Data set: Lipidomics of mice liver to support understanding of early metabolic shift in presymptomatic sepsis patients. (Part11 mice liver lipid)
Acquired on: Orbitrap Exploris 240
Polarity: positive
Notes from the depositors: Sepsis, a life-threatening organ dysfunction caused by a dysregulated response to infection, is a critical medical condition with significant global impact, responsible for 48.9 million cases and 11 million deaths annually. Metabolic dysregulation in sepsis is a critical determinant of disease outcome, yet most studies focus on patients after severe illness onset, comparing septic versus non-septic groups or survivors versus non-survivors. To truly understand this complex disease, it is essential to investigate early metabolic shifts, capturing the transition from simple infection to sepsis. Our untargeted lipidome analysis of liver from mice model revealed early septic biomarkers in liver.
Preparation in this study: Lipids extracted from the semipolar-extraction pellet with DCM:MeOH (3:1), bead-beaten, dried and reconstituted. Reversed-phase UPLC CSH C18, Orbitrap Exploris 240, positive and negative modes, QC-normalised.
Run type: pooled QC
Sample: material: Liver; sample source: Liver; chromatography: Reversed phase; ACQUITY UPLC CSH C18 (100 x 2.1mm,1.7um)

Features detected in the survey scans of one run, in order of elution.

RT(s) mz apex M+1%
408 1296.811 1.1e6 -
408 886.511 8.8e5 -
408 779.232 7.9e5 -
409 831.562 1.8e6 -
409 1269.820 7.4e5 128
409 874.536 5.9e5 -
409 1233.339 6.0e5 -
409 850.601 4.5e5 -
410 896.538 1.8e6 67
410 894.032 9.7e5 -
410 917.196 6.6e5 -
410 820.584 4.0e5 -
410 626.215 3.9e5 -
411 706.538 4.4e6 43
411 910.218 2.8e6 88
411 962.531 1.2e6 -
411 958.512 1.2e6 42
411 990.524 7.2e5 65
411 888.512 3.5e5 -
411 812.322 2.9e6 79
411 968.259 1.8e6 -
411 970.258 1.5e6 50
411 772.576 1.4e6 -
411 1075.288 7.7e5 -
411 864.622 7.3e5 -
411 1077.287 5.3e5 -
411 781.557 4.1e5 -
411 1026.498 3.5e5 -
411 1020.483 3.4e5 -
412 919.151 5.6e5 41
412 728.522 4.1e5 42
413 1166.136 1.4e6 65
413 1164.137 1.1e6 103
413 933.126 7.4e5 89
413 1074.287 7.0e5 -
413 892.300 4.5e5 -
413 917.147 4.4e5 -
413 940.228 2.6e6 88
413 969.261 1.6e6 -
413 954.245 8.4e5 90
